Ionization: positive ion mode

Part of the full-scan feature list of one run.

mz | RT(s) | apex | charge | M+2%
556.432 | 800 | 3.7e1 | - | -
139.924 | 800 | 3.4e1 | - | -
140.995 | 801 | 4.1e1 | - | -
528.405 | 801 | 5.2e1 | - | -
186.980 | 803 | 4.7e1 | - | -
438.381 | 803 | 3.9e1 | - | -
422.368 | 803 | 3.5e1 | - | -
141.984 | 803 | 4.8e1 | - | -
223.985 | 803 | 4.2e1 | - | -
658.501 | 803 | 3.9e1 | - | -
153.950 | 804 | 5.9e1 | - | -
165.985 | 804 | 3.4e1 | - | -
570.457 | 804 | 3.9e1 | - | -
482.409 | 804 | 3.9e1 | - | -
410.351 | 805 | 5.1e1 | - | -
366.366 | 805 | 4.3e1 | - | -
379.309 | 805 | 3.5e1 | - | -
440.360 | 806 | 4.8e1 | - | -
141.981 | 806 | 5.1e1 | - | -
396.339 | 806 | 3.8e1 | 1 | -
528.410 | 807 | 5.0e1 | - | -
498.406 | 807 | 3.6e1 | - | -
658.499 | 807 | 4.7e1 | - | -
570.451 | 807 | 4.3e1 | - | -
153.952 | 808 | 5.3e1 | - | -
454.371 | 808 | 5.0e1 | - | -
158.963 | 808 | 4.7e1 | - | -
512.404 | 808 | 3.4e1 | - | -
572.442 | 808 | 3.2e1 | - | -
498.392 | 809 | 3.9e1 | - | -
335.277 | 810 | 3.6e1 | - | -
572.436 | 810 | 3.3e1 | - | -
403.227 | 810 | 4.7e1 | - | -
639.278 | 810 | 3.8e1 | 1 | -
484.380 | 811 | 6.6e1 | - | -
526.421 | 811 | 4.5e1 | - | -
366.362 | 811 | 5.9e1 | - | -
424.371 | 811 | 5.0e1 | - | -
396.332 | 811 | 3.6e1 | - | -
440.352 | 812 | 5.4e1 | - | -
366.370 | 812 | 4.2e1 | - | -
180.954 | 812 | 3.2e1 | - | -
702.532 | 813 | 5.2e1 | - | -
149.953 | 813 | 1.2e2 | - | -
401.283 | 813 | 3.1e1 | - | -
151.952 | 814 | 7.3e1 | - | -
335.273 | 814 | 3.9e1 | - | -
468.387 | 814 | 3.8e1 | - | -
556.437 | 814 | 3.4e1 | - | -
440.357 | 815 | 6.3e1 | - | -
410.349 | 815 | 5.4e1 | - | -
482.397 | 815 | 4.5e1 | - | -
513.436 | 816 | 3.4e1 | - | -
403.224 | 817 | 5.7e1 | - | -
140.996 | 817 | 5.8e1 | - | -
158.966 | 817 | 4.1e1 | - | -
115.965 | 818 | 4.5e1 | - | -
512.403 | 818 | 4.4e1 | - | -
422.367 | 818 | 3.3e1 | - | -
878.634 | 818 | 3.3e1 | - | -
151.951 | 819 | 7.6e1 | - | -
396.336 | 819 | 4.1e1 | - | -
329.157 | 819 | 4.1e1 | - | -
403.231 | 819 | 8.0e1 | 1 | -
639.271 | 819 | 6.2e1 | - | -
454.378 | 819 | 4.5e1 | - | -
834.609 | 820 | 5.0e1 | - | -
639.280 | 820 | 5.6e1 | - | -
223.988 | 820 | 4.9e1 | - | -
165.987 | 820 | 3.5e1 | - | -
572.442 | 822 | 4.6e1 | - | -
454.372 | 822 | 3.8e1 | - | -
703.524 | 822 | 3.1e1 | - | -
410.359 | 822 | 5.2e1 | - | -
366.376 | 822 | 3.6e1 | - | -
190.979 | 822 | 3.3e1 | - | -
243.885 | 822 | 3.2e1 | - | -
410.352 | 823 | 6.8e1 | - | -
498.399 | 823 | 4.4e1 | - | -
436.383 | 823 | 4.3e1 | - | -
408.350 | 823 | 3.8e1 | - | -
141.984 | 823 | 5.7e1 | - | -
182.958 | 824 | 7.3e1 | - | -
424.375 | 824 | 5.8e1 | - | -
143.960 | 825 | 6.9e1 | - | -
158.960 | 825 | 3.8e1 | - | -
702.527 | 826 | 9.5e1 | - | -
396.339 | 826 | 4.5e1 | - | -
158.000 | 826 | 3.5e1 | - | -
878.633 | 826 | 4.3e1 | 1 | -
454.373 | 826 | 4.1e1 | - | -
165.987 | 827 | 4.1e1 | - | -
243.886 | 827 | 3.8e1 | - | -
139.923 | 827 | 3.7e1 | - | -
529.419 | 827 | 3.5e1 | - | -
468.386 | 828 | 4.6e1 | - | -
528.412 | 829 | 6.2e1 | - | -
153.951 | 829 | 5.8e1 | - | -
422.364 | 829 | 3.6e1 | - | -
616.489 | 829 | 3.4e1 | - | -
572.429 | 830 | 4.4e1 | - | -
556.439 | 830 | 4.1e1 | - | -
139.927 | 830 | 3.4e1 | - | -
110.016 | 830 | 3.1e1 | - | -
834.615 | 830 | 5.6e1 | 1 | -
410.348 | 831 | 5.5e1 | - | -
436.385 | 831 | 3.9e1 | - | -
145.954 | 831 | 3.6e1 | - | -
439.391 | 831 | 3.5e1 | - | -
513.427 | 831 | 3.4e1 | - | -
158.003 | 831 | 3.2e1 | - | -
223.987 | 831 | 5.3e1 | - | -
450.398 | 831 | 3.6e1 | - | -
440.363 | 832 | 6.8e1 | - | -
747.551 | 832 | 4.5e1 | - | -
186.980 | 832 | 6.1e1 | - | -
394.338 | 832 | 3.3e1 | - | -
790.584 | 833 | 8.2e1 | - | -
340.361 | 833 | 4.1e1 | - | -
448.381 | 833 | 3.4e1 | - | -
464.410 | 833 | 3.2e1 | - | -
140.996 | 833 | 6.2e1 | - | -
121.957 | 833 | 3.7e1 | - | -
243.880 | 833 | 3.2e1 | - | -
834.598 | 834 | 5.8e1 | - | -
408.359 | 834 | 3.7e1 | - | -
616.473 | 834 | 3.7e1 | - | -
462.398 | 834 | 3.1e1 | - | -
141.984 | 834 | 6.0e1 | - | -
104.505 | 834 | 4.2e1 | - | -
407.332 | 834 | 3.2e1 | - | -
115.966 | 835 | 3.9e1 | - | -
139.925 | 835 | 3.3e1 | - | -
158.964 | 835 | 3.6e1 | - | -
746.556 | 836 | 9.6e1 | 1 | -
484.382 | 836 | 7.6e1 | - | -
340.354 | 836 | 4.8e1 | - | -
487.363 | 836 | 4.1e1 | - | -
121.959 | 836 | 3.5e1 | - | -
141.921 | 836 | 3.9e1 | - | -
464.408 | 836 | 3.2e1 | - | -
366.319 | 837 | 3.7e1 | - | -
586.464 | 837 | 3.5e1 | - | -
110.018 | 837 | 3.4e1 | - | -
366.326 | 838 | 5.0e1 | - | -
834.613 | 838 | 4.3e1 | - | -
628.496 | 838 | 3.3e1 | - | -
702.536 | 838 | 1.1e2 | - | -
572.435 | 839 | 5.0e1 | - | -
422.370 | 839 | 3.9e1 | - | -
394.347 | 839 | 3.6e1 | - | -
379.306 | 839 | 3.3e1 | - | -
746.559 | 839 | 8.7e1 | - | -
482.404 | 839 | 8.2e1 | - | -
451.395 | 839 | 4.0e1 | - | -
703.535 | 840 | 5.4e1 | - | -
462.401 | 840 | 3.9e1 | - | -
791.594 | 840 | 3.3e1 | - | -
484.387 | 840 | 7.6e1 | - | -
528.407 | 840 | 6.4e1 | - | -
440.351 | 840 | 5.8e1 | - | -
396.328 | 840 | 3.2e1 | - | -
394.340 | 841 | 3.2e1 | - | -
141.981 | 841 | 6.2e1 | - | -
476.409 | 841 | 3.6e1 | - | -
702.534 | 842 | 1.1e2 | - | -
243.881 | 842 | 4.8e1 | - | -
379.297 | 842 | 3.8e1 | - | -
628.496 | 842 | 3.6e1 | - | -
556.433 | 842 | 3.4e1 | - | -
438.383 | 842 | 7.8e1 | - | -
340.356 | 842 | 5.4e1 | - | -
489.380 | 842 | 3.8e1 | - | -
614.482 | 843 | 1.5e2 | - | -
498.402 | 843 | 5.3e1 | - | -
437.377 | 843 | 3.4e1 | - | -
570.454 | 844 | 1.4e2 | 1 | -
436.389 | 844 | 3.9e1 | - | -
485.388 | 844 | 3.6e1 | - | -
672.515 | 844 | 3.1e1 | - | -
143.961 | 844 | 7.3e1 | - | -
659.512 | 844 | 6.0e1 | - | -
410.360 | 844 | 5.8e1 | - | -
526.428 | 845 | 1.2e2 | - | -
424.375 | 845 | 6.2e1 | - | -
115.964 | 845 | 4.2e1 | - | -
509.403 | 845 | 3.5e1 | - | -
448.387 | 845 | 3.4e1 | - | -
426.398 | 845 | 3.6e1 | - | -
615.480 | 846 | 6.1e1 | - | -
542.420 | 846 | 3.1e1 | - | -
410.352 | 846 | 6.5e1 | - | -
529.433 | 846 | 4.8e1 | - | -
464.415 | 846 | 4.7e1 | - | -
450.405 | 847 | 4.2e1 | - | -
466.417 | 847 | 4.7e1 | - | -
556.441 | 847 | 3.9e1 | - | -
660.507 | 847 | 3.4e1 | - | -
143.963 | 848 | 7.4e1 | - | -
223.987 | 848 | 5.7e1 | - | -
834.607 | 848 | 4.2e1 | - | -
335.276 | 848 | 3.8e1 | - | -
556.432 | 848 | 3.7e1 | - | -
426.405 | 848 | 3.5e1 | - | -
438.386 | 848 | 9.6e1 | 1 | -
452.405 | 848 | 7.5e1 | - | -
790.577 | 848 | 6.3e1 | - | -
512.414 | 848 | 4.5e1 | - | -
165.988 | 848 | 3.8e1 | - | -
436.380 | 848 | 3.7e1 | - | -
473.380 | 848 | 3.7e1 | - | -
284.905 | 848 | 3.6e1 | - | -
662.220 | 848 | 3.5e1 | - | -
454.371 | 849 | 3.9e1 | - | -
658.506 | 849 | 1.2e2 | - | -
484.383 | 850 | 8.7e1 | - | -
496.413 | 850 | 5.7e1 | - | -
482.406 | 850 | 9.7e1 | - | -
615.488 | 850 | 5.8e1 | - | -
450.399 | 850 | 5.4e1 | - | -
475.398 | 850 | 5.0e1 | - | -
616.471 | 850 | 4.0e1 | - | -
103.506 | 851 | 6.1e1 | - | -
410.354 | 851 | 5.8e1 | - | -
396.327 | 851 | 4.6e1 | - | -
483.404 | 851 | 4.2e1 | - | -
139.926 | 851 | 3.8e1 | - | -
423.341 | 851 | 3.7e1 | - | -
468.390 | 852 | 6.2e1 | - | -
512.405 | 852 | 4.7e1 | - | -
703.541 | 852 | 4.6e1 | - | -
352.312 | 852 | 3.3e1 | - | -
139.988 | 852 | 1.5e2 | - | -
186.978 | 852 | 6.6e1 | - | -
408.364 | 852 | 5.3e1 | - | -
659.511 | 852 | 5.0e1 | - | -
584.475 | 852 | 4.1e1 | - | -
379.305 | 852 | 3.9e1 | - | -
145.957 | 852 | 3.6e1 | - | -
526.424 | 853 | 1.3e2 | 1 | -
661.222 | 853 | 1.1e2 | 1 | -
571.457 | 853 | 6.9e1 | - | -
113.015 | 853 | 5.1e1 | - | -
284.911 | 853 | 3.9e1 | - | -
422.365 | 853 | 3.8e1 | - | -
463.397 | 853 | 3.3e1 | - | -
474.391 | 853 | 3.2e1 | - | -
449.383 | 853 | 3.4e1 | - | -
149.954 | 854 | 1.0e2 | - | -
662.221 | 854 | 3.8e1 | - | -
464.414 | 854 | 5.8e1 | - | -
678.248 | 854 | 5.5e1 | - | -
366.324 | 854 | 3.9e1 | - | -
223.990 | 855 | 5.3e1 | - | -
335.270 | 855 | 4.7e1 | - | -
464.406 | 855 | 4.0e1 | - | -
377.319 | 855 | 3.7e1 | - | -
190.980 | 855 | 3.3e1 | - | -
445.328 | 855 | 3.6e1 | - | -
419.335 | 855 | 3.4e1 | - | -
453.408 | 856 | 5.8e1 | - | -
482.401 | 856 | 9.1e1 | - | -
484.387 | 856 | 8.4e1 | - | -
450.404 | 856 | 5.2e1 | - | -
448.389 | 856 | 3.1e1 | - | -
141.983 | 857 | 7.0e1 | - | -
496.419 | 857 | 5.5e1 | - | -
556.441 | 857 | 4.1e1 | - | -
465.398 | 857 | 6.6e1 | - | -
180.952 | 857 | 3.9e1 | - | -
149.025 | 857 | 3.6e1 | - | -
141.926 | 857 | 3.2e1 | - | -
452.406 | 858 | 1.1e2 | - | -
512.406 | 858 | 5.0e1 | - | -
477.406 | 858 | 4.1e1 | - | -
141.980 | 859 | 6.8e1 | - | -
421.348 | 859 | 6.0e1 | - | -
223.986 | 859 | 6.0e1 | - | -
476.417 | 859 | 5.3e1 | - | -
243.885 | 859 | 4.8e1 | - | -
407.331 | 859 | 3.5e1 | - | -
834.597 | 859 | 3.2e1 | - | -
462.396 | 859 | 3.9e1 | - | -
443.330 | 860 | 4.8e1 | - | -
379.305 | 860 | 3.3e1 | - | -
461.375 | 860 | 3.6e1 | - | -
143.962 | 861 | 7.3e1 | - | -
480.441 | 861 | 4.0e1 | - | -
467.430 | 861 | 3.3e1 | - | -
702.529 | 861 | 7.7e1 | - | -
450.398 | 861 | 5.2e1 | - | -
419.344 | 861 | 4.3e1 | - | -
488.419 | 861 | 3.4e1 | - | -
453.414 | 862 | 4.9e1 | - | -
477.412 | 862 | 4.3e1 | - | -
377.323 | 862 | 3.8e1 | - | -
190.977 | 862 | 3.3e1 | - | -
572.437 | 863 | 4.8e1 | - | -
483.406 | 863 | 4.5e1 | - | -
616.469 | 863 | 4.3e1 | - | -
459.346 | 863 | 3.2e1 | - | -
462.408 | 863 | 4.3e1 | - | -
394.339 | 863 | 3.6e1 | - | -
479.433 | 863 | 3.4e1 | - | -
497.430 | 863 | 3.3e1 | - | -
527.433 | 864 | 6.5e1 | - | -
454.446 | 864 | 3.2e1 | - | -
540.445 | 864 | 5.2e1 | - | -
484.380 | 865 | 7.5e1 | - | -
478.426 | 865 | 4.5e1 | - | -
422.363 | 865 | 4.4e1 | - | -
528.406 | 865 | 7.8e1 | - | -
530.449 | 865 | 4.6e1 | - | -
659.514 | 865 | 4.5e1 | - | -
522.489 | 865 | 3.2e1 | - | -
448.384 | 865 | 3.1e1 | - | -
512.408 | 866 | 6.6e1 | - | -
556.440 | 866 | 5.0e1 | - | -
379.309 | 866 | 3.6e1 | - | -
144.983 | 866 | 3.3e1 | - | -
529.445 | 866 | 7.3e1 | - | -
498.397 | 866 | 6.5e1 | - | -
556.453 | 866 | 4.8e1 | - | -
490.428 | 866 | 4.1e1 | - | -
408.356 | 867 | 4.9e1 | - | -
439.387 | 867 | 4.8e1 | - | -
584.473 | 867 | 4.6e1 | - | -
790.573 | 867 | 4.6e1 | - | -
462.402 | 867 | 4.1e1 | - | -
479.439 | 867 | 4.0e1 | - | -
433.344 | 867 | 3.1e1 | - | -
396.340 | 867 | 4.2e1 | - | -
578.545 | 867 | 3.4e1 | - | -
427.378 | 868 | 6.8e1 | - | -
453.406 | 868 | 5.6e1 | - | -
542.436 | 868 | 4.4e1 | - | -
407.329 | 868 | 3.2e1 | - | -
480.453 | 869 | 5.0e1 | - | -
115.965 | 869 | 4.5e1 | - | -
574.504 | 869 | 3.4e1 | - | -
511.390 | 869 | 3.2e1 | - | -
482.402 | 869 | 9.2e1 | - | -
459.353 | 869 | 3.3e1 | - | -
552.534 | 869 | 3.1e1 | - | -
438.384 | 870 | 1.0e2 | - | -
445.329 | 870 | 4.3e1 | - | -
411.352 | 870 | 4.2e1 | - | -
672.534 | 870 | 4.2e1 | - | -
174.961 | 870 | 3.4e1 | - | -
453.779 | 870 | 3.3e1 | - | -
496.422 | 870 | 7.0e1 | - | -
443.328 | 870 | 5.4e1 | - | -
243.885 | 870 | 5.3e1 | - | -
139.923 | 870 | 3.7e1 | - | -
493.440 | 870 | 3.3e1 | - | -
466.423 | 871 | 8.1e1 | - | -
540.445 | 871 | 5.4e1 | - | -
491.427 | 871 | 4.2e1 | - | -
490.434 | 871 | 3.8e1 | - | -
494.448 | 871 | 4.2e1 | - | -
530.453 | 872 | 6.2e1 | - | -
451.388 | 872 | 4.5e1 | - | -
541.448 | 872 | 3.6e1 | - | -
410.348 | 872 | 6.7e1 | - | -
449.373 | 872 | 4.8e1 | - | -
659.506 | 872 | 4.2e1 | - | -
367.192 | 872 | 3.4e1 | - | -
335.277 | 873 | 4.7e1 | - | -
515.430 | 873 | 3.7e1 | - | -
557.447 | 873 | 3.5e1 | - | -
474.387 | 873 | 3.2e1 | - | -
335.272 | 873 | 5.2e1 | - | -
367.185 | 873 | 4.8e1 | 1 | -
503.431 | 873 | 4.2e1 | - | -
469.438 | 873 | 3.9e1 | - | -
399.304 | 873 | 3.3e1 | - | -
452.406 | 874 | 9.6e1 | - | -
439.399 | 874 | 4.9e1 | - | -
488.411 | 874 | 4.1e1 | - | -
528.409 | 874 | 8.0e1 | - | -
141.983 | 874 | 7.8e1 | - | -
465.400 | 874 | 6.0e1 | - | -
562.513 | 874 | 4.3e1 | - | -
474.393 | 874 | 3.5e1 | - | -
564.541 | 874 | 3.1e1 | - | -
186.980 | 875 | 7.4e1 | - | -
410.346 | 875 | 6.9e1 | - | -
478.433 | 875 | 6.5e1 | - | -
151.950 | 875 | 5.4e1 | - | -
489.407 | 875 | 4.8e1 | - | -
550.518 | 875 | 3.8e1 | - | -
501.408 | 875 | 3.5e1 | - | -
532.473 | 875 | 4.2e1 | - | -
562.529 | 875 | 4.0e1 | - | -
521.471 | 875 | 3.4e1 | - | -
505.444 | 876 | 3.8e1 | - | -
502.427 | 876 | 3.6e1 | - | -
702.535 | 876 | 6.6e1 | - | -
674.471 | 876 | 5.1e1 | - | -
409.352 | 876 | 3.5e1 | - | -
